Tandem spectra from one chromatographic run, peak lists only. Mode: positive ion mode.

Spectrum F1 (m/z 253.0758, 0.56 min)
Peak m/z,relative abundance
235.9627,5
234.9984,3
234.9606,100
234.9240,4
217.9521,3
216.9504,74
207.0715,10
206.9899,3
206.9664,6
198.9403,4
188.9555,4
185.0087,4
161.0294,56
150.9646,3
133.0348,3
90.9765,3
84.9595,11
69.0335,6

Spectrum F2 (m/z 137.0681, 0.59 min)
Peak m/z,relative abundance
137.0685,100
104.9922,48
91.0543,5
91.0342,3
62.9819,27

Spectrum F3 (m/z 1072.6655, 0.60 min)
Peak m/z,relative abundance
432.6910,12
430.6963,7
372.7368,13
274.7921,12
272.7943,11
270.7975,5
258.8164,5
256.8201,21
254.8237,13
216.9229,5
206.8930,5
196.8644,11
114.8930,38
112.8956,80
98.9189,36
96.9217,100
82.9450,16
80.9479,53

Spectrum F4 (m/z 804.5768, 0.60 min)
Peak m/z,relative abundance
276.7884,7
274.7917,10
272.7942,15
270.7974,16
258.8174,28
256.8205,29
254.8235,16
208.8901,7
206.8936,6
200.8589,8
198.8621,14
196.8652,8
114.8929,10
112.8956,23
98.9188,46
96.9217,100
82.9448,17
80.9478,34

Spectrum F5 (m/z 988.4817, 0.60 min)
Peak m/z,relative abundance
498.5525,3
390.7083,4
388.7130,4
290.7677,3
288.7682,12
286.7706,5
272.7946,14
270.7981,21
256.8208,11
254.8232,4
223.1222,3
200.8591,3
114.8928,32
112.8956,100
98.9191,22
96.9217,58
82.9450,12
80.9478,49

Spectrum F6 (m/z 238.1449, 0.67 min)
Peak m/z,relative abundance
208.0024,7
192.1224,5
192.0869,4
189.9922,4
179.9715,5
177.9922,100
165.9922,3
164.9846,17
163.9765,20
151.9765,16
149.9610,18
145.9661,9
133.9659,5
131.9503,5
125.9609,9
107.9503,7
90.9477,9
72.9371,4

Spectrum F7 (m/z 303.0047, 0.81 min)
Peak m/z,relative abundance
303.0053,100
246.9873,2
246.0643,2
229.0187,33
228.9789,3
223.0488,60
211.0086,3
205.0381,62
199.0074,8
167.0228,2
149.0122,4
69.0338,2

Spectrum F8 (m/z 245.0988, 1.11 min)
Peak m/z,relative abundance
245.0992,100
227.0220,1
222.0129,4
221.0105,26
214.9400,14
212.9880,1
203.0002,5
199.1115,1
196.9297,5
188.9243,10
170.9141,1
164.9845,27
160.9793,1
158.9806,3
153.0903,1
128.0707,1
98.8619,1
57.0702,1

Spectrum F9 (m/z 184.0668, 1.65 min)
Peak m/z,relative abundance
184.0674,9
159.9690,6
147.0488,10
141.9585,8
131.9742,9
128.0411,21
127.0221,3
119.0358,100
113.9636,23
112.0281,5
110.0304,6
103.0226,3
72.9371,5
57.0337,2

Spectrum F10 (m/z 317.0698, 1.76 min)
Peak m/z,relative abundance
317.0707,43
269.0495,9
243.0341,100
242.0386,5
237.0646,9
235.0258,2
225.0228,8
222.0758,3
219.0537,11
213.0239,3
199.0081,4
187.0081,10
170.0809,3
168.9978,3
154.9819,2
121.0284,2

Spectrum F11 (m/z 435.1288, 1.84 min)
Peak m/z,relative abundance
399.1531,6
273.0406,5
260.0811,2
255.0302,80
237.0643,100
235.0256,2
223.0745,6
219.0537,89

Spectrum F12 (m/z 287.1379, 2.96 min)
Peak m/z,relative abundance
287.1417,61
270.1118,99
269.1281,63
243.1490,100
242.1172,82
241.1342,12
241.0844,39
222.9928,29
148.0756,70
147.0679,56
146.0598,58
140.0704,72
123.0549,24
123.0441,21
113.0592,12
106.0653,19
86.0963,67
70.0652,20

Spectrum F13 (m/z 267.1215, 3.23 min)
Peak m/z,relative abundance
225.0729,17
207.1012,31
203.1061,26
189.0907,25
185.0960,21
169.0857,62
161.0959,28
153.0546,24
147.0802,16
135.0438,100
125.0595,66
109.0647,33
107.0490,53
99.0440,33
97.0647,63
81.0698,68
79.0541,58
69.0699,18

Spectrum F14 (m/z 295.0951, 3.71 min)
Peak m/z,relative abundance
295.0935,62
277.0855,100
271.0954,5
267.1010,18
253.0855,56
249.0908,12
248.0773,3
221.0954,2
211.0750,11
201.0548,2
121.0283,16
112.0756,4

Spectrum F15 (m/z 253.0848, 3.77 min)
Peak m/z,relative abundance
253.0835,96
235.0757,31
225.0905,100
225.0552,41
211.0759,20
210.0671,11
207.0801,42
197.1165,11
197.0959,17
179.0852,14
159.0438,17
147.1167,14
131.0492,24
107.0490,18
104.1069,18
95.0855,13
81.0699,18
69.0336,25

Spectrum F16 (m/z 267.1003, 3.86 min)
Peak m/z,relative abundance
267.0966,94
249.0904,71
239.1062,21
231.0799,31
225.0907,100
221.0975,31
207.1011,19
203.1055,17
194.0408,35
185.0360,16
169.0861,31
153.0542,22
135.0438,35
125.0600,17
107.0490,67
99.0439,25
97.0645,19
81.0699,19

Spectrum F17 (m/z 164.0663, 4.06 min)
Peak m/z,relative abundance
149.0120,7
141.0505,4
132.0494,2
131.0013,3
123.9548,5
123.0400,12
121.9578,8
118.0348,33
115.0865,16
105.0334,11
100.0242,100
82.0137,18

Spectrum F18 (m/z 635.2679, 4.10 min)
Peak m/z,relative abundance
466.1944,3
450.2050,2
448.1872,3
386.2068,14
315.1325,3
313.1184,4
289.1182,7
287.1023,4
263.1386,24
262.1311,7
261.1231,100
259.1074,9
245.1282,3
243.1127,4
206.0810,30
189.1020,7
166.0862,4

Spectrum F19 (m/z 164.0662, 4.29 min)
Peak m/z,relative abundance
149.0122,9
141.0507,5
132.0491,2
131.0016,4
123.9547,5
123.0400,13
121.9578,8
118.0348,35
115.0866,16
105.0335,13
100.0242,100
82.0137,20

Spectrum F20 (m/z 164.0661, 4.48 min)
Peak m/z,relative abundance
149.0121,7
141.0502,5
131.0012,2
123.9547,5
123.0400,13
121.9578,8
118.0348,32
115.0865,14
105.0334,10
100.0242,100
82.0137,19

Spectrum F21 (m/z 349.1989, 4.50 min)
Peak m/z,relative abundance
349.1982,52
331.1889,19
321.1812,7
303.1960,100
285.1841,63
257.1896,64
239.1779,10
151.0751,24
135.1165,4
135.0804,5
133.1012,4
121.1006,4
119.0855,4
107.0854,4
95.0852,4
93.0698,5
85.0647,4
81.0700,6

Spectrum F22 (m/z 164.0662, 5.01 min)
Peak m/z,relative abundance
149.0121,9
141.0507,6
132.0492,4
131.0016,4
123.9546,3
123.0401,15
121.9577,7
118.0348,33
115.0865,19
105.0334,10
100.0242,100
82.0137,18

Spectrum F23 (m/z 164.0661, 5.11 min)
Peak m/z,relative abundance
149.0121,5
141.0506,6
123.9548,3
123.0401,15
121.9577,5
118.0348,33
115.0865,10
105.0334,13
100.0242,100
82.0137,17

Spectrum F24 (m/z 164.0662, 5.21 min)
Peak m/z,relative abundance
149.0120,10
141.0506,6
132.0493,4
131.0012,3
123.9545,4
123.0401,16
121.9578,7
118.0347,34
115.0865,20
105.0334,12
100.0242,100
82.0137,20

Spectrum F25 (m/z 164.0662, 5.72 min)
Peak m/z,relative abundance
149.0120,9
141.0506,8
132.0492,3
131.0013,3
123.9549,4
123.0401,16
121.9579,6
118.0348,39
115.0865,18
105.0333,10
100.0242,100
82.0137,19

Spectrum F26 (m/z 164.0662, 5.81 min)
Peak m/z,relative abundance
149.0120,7
141.0507,7
132.0495,2
131.0012,2
123.9548,3
123.0401,16
121.9577,6
118.0348,34
115.0866,16
105.0334,10
100.0242,100
82.0137,18

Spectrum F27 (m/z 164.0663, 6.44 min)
Peak m/z,relative abundance
149.0119,6
141.0506,8
131.0017,2
123.9548,3
123.0401,17
121.9577,5
118.0348,34
115.0865,14
105.0334,9
100.0242,100
82.0137,20

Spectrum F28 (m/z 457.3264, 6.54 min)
Peak m/z,relative abundance
457.3325,100
331.8650,6
226.1841,6
203.1770,6
191.1798,11
191.1418,8
161.1329,10
152.9051,6
149.1322,8
147.1166,7
135.1171,8
133.0631,5
124.9761,5
123.0808,5
109.1008,10
107.0855,12
95.0858,9

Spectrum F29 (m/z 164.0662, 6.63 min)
Peak m/z,relative abundance
149.0122,6
141.0507,6
131.0014,2
123.9551,2
123.0402,17
121.9578,4
118.0348,34
115.0866,12
105.0334,9
100.0242,100
82.0137,20

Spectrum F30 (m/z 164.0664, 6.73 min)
Peak m/z,relative abundance
149.0121,5
141.0506,6
123.0401,18
121.9577,4
118.0348,36
115.0865,12
105.0334,10
100.0242,100
82.0137,20

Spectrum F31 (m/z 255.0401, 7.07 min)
Peak m/z,relative abundance
233.0211,39
232.0236,5
226.1283,10
215.0113,68
214.2162,42
214.0139,4
212.0477,19
209.0536,4
205.0272,24
191.0116,4
189.0320,57
187.0162,70
172.9999,5
171.0214,90
170.0246,18
113.0708,100
85.0758,4
81.0694,4

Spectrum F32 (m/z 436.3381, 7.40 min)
Peak m/z,relative abundance
417.3246,31
399.3150,3
370.0448,3
359.2869,9
276.2307,11
275.2274,100
274.2240,89
273.2213,41
257.2170,34
256.2136,29
255.2098,23
205.9841,3
161.1327,5
147.1171,4
137.0683,4
114.0630,3
113.0595,4
85.0646,4

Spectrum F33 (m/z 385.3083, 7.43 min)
Peak m/z,relative abundance
385.3128,100
367.2986,72
325.2899,8
271.2055,9
269.1898,10
257.2256,15
201.1649,9
161.1328,9
149.1319,15
135.1165,26
133.1014,14
119.0860,11
109.1012,10
95.0854,16
91.0540,9
83.0855,13
81.0699,11
57.0702,9

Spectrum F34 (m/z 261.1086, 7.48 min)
Peak m/z,relative abundance
261.1085,100
243.2106,16
201.0715,12
196.9559,9
191.0123,8
178.9454,13
159.1165,10
147.1181,9
113.0708,13
108.1368,9
90.9763,7
62.9654,6

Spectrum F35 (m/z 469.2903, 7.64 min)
Peak m/z,relative abundance
469.2904,100
423.3247,27
402.1891,5
233.1534,10
205.9873,6
189.1631,8
115.9450,7
111.8783,5
103.8906,6
95.0855,8
74.0047,5

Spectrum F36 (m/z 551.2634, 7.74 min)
Peak m/z,relative abundance
551.2644,100
546.4254,2
523.2643,2
522.2267,23
479.2793,7
426.4594,2
74.0231,1
50.0527,1

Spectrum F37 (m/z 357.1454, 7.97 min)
Peak m/z,relative abundance
273.2208,100
255.2103,67
173.1327,4
161.1322,5
159.1165,4
147.1175,7
135.1166,2
133.1010,2
113.0706,2

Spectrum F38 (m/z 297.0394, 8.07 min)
Peak m/z,relative abundance
274.0249,18
256.2629,20
256.0376,12
251.0357,4
233.9001,4
233.0215,50
230.0345,7
229.0276,5
228.0193,46
215.0110,100
212.0477,8
205.0270,8
201.0716,12
189.0321,26
187.0163,35
171.0213,49
113.0708,88
99.0554,4

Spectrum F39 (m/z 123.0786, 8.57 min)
Peak m/z,relative abundance
123.0791,39
83.0602,4
82.0525,100
81.0448,6

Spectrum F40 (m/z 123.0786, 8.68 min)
Peak m/z,relative abundance
123.0790,25
83.0604,3
82.0525,100
81.0446,3

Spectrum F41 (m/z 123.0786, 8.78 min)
Peak m/z,relative abundance
123.0791,16
83.0603,2
82.0525,100
81.0447,3

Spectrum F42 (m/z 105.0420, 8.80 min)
Peak m/z,relative abundance
105.0448,18
64.0185,26
64.0159,100
55.0182,11

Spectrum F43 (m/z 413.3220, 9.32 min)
Peak m/z,relative abundance
413.3237,100
372.1661,11
371.1625,16
275.8731,1
271.2044,1
188.9939,2
90.9766,1

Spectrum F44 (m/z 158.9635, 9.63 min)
Peak m/z,relative abundance
136.0509,2
118.0399,8
117.0909,2
116.0897,3
90.9766,100
66.0340,3

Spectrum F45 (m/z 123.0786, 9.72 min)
Peak m/z,relative abundance
123.0799,5
95.0602,2
82.0525,100
81.0448,3

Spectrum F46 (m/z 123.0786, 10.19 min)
Peak m/z,relative abundance
123.0801,4
82.0525,100

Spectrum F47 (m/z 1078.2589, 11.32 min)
Peak m/z,relative abundance
1078.2649,100
1066.5342,4
1061.6731,5
908.5607,5
704.6776,5
560.2424,4
362.0239,7
361.0261,6
360.0296,6
359.0280,4
356.0695,5
301.0616,4
300.0619,5
299.0630,5
246.0577,4
167.0549,6
91.0575,16
88.8881,4

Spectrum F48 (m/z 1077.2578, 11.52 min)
Peak m/z,relative abundance
1077.2623,100
361.0253,29
360.0283,18
359.0272,23
357.0693,17
356.0692,21
355.0701,16
301.0573,7
300.0620,6
299.0611,21
287.0069,8
286.0080,6
285.0095,23
223.0635,6
167.0552,17
115.0864,10
114.0730,5
91.0573,44

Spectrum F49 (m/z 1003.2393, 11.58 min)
Peak m/z,relative abundance
1003.2443,100
362.0258,8
361.0267,40
360.0272,17
359.0278,24
358.0686,18
357.0684,23
356.0706,24
355.0688,21
301.0591,20
300.0604,9
299.0626,28
287.0067,29
286.0096,23
285.0101,27
167.0554,9
91.0573,69
73.0469,22

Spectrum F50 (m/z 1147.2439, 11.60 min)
Peak m/z,relative abundance
1079.2507,27
1078.2487,17
1039.2198,5
949.4626,6
932.5174,5
617.1313,16
616.1387,18
615.1368,28
543.1196,54
542.1216,75
541.1205,100
469.0977,8
468.1017,23
467.1003,39
449.9838,4
355.0688,5
211.0187,8
97.0989,4

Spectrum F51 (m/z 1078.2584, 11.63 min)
Peak m/z,relative abundance
1078.2657,100
361.0279,6
357.0681,8
299.0615,7
285.0109,5
225.0418,5
167.0551,6
129.0466,4
115.0865,19
114.0731,5
101.0441,4
91.0574,22

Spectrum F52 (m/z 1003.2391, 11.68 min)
Peak m/z,relative abundance
1003.2419,100
362.0243,14
361.0244,32
360.0272,19
359.0273,19
357.0675,21
356.0697,19
355.0685,21
301.0586,19
299.0612,27
287.0072,23
286.0085,17
285.0092,25
225.0413,6
167.0556,16
114.0735,7
91.0573,57
73.0469,21

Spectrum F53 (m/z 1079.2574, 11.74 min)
Peak m/z,relative abundance
1079.2614,100
865.6259,5
464.2570,4
127.0353,3
115.0867,13

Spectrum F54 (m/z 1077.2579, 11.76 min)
Peak m/z,relative abundance
1077.2606,100
827.4818,4
646.4570,4
361.0264,15
359.0281,13
357.0672,5
355.0694,16
299.0608,16
287.0056,6
286.0112,4
285.0095,8
243.9399,4
226.9516,16
167.0553,7
136.0281,3
114.0729,3
91.0574,20
82.9950,3

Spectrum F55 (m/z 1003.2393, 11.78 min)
Peak m/z,relative abundance
1003.2412,100
638.1245,6
359.0284,20
357.0680,24
356.0680,9
299.0618,11
289.2617,6
287.0080,5
285.0081,11
226.9507,7
225.0429,6
207.8537,5
91.0574,20

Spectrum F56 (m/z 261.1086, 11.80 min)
Peak m/z,relative abundance
261.1082,100
198.2252,9
50.9960,9

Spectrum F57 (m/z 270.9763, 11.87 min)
Peak m/z,relative abundance
240.2321,2
230.2475,14
135.0027,100
90.9766,6

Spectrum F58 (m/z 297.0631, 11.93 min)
Peak m/z,relative abundance
274.0247,3
256.0373,13
233.0215,45
228.0422,3
228.0190,8
215.0109,100
212.0477,9
205.0267,8
189.0318,26
187.0161,33
171.0212,52
113.0708,51
85.0759,3

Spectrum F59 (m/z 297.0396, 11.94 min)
Peak m/z,relative abundance
274.0245,8
256.0373,14
233.0214,48
230.0349,2
229.0267,2
228.0421,3
228.0197,16
215.0109,100
212.0475,9
205.0266,9
189.0318,28
187.0161,35
171.0212,54
113.0707,61
85.0759,3

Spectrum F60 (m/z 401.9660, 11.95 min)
Peak m/z,relative abundance
283.2632,4
282.8831,4
264.8722,9
256.0374,16
233.0216,52
231.0260,2
215.0110,100
213.0168,3
212.0481,4
205.0279,4
189.0320,13
187.0162,14
171.0214,22
113.0708,20

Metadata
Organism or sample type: Ovis aries
Instrument: Q Exactive
Sample: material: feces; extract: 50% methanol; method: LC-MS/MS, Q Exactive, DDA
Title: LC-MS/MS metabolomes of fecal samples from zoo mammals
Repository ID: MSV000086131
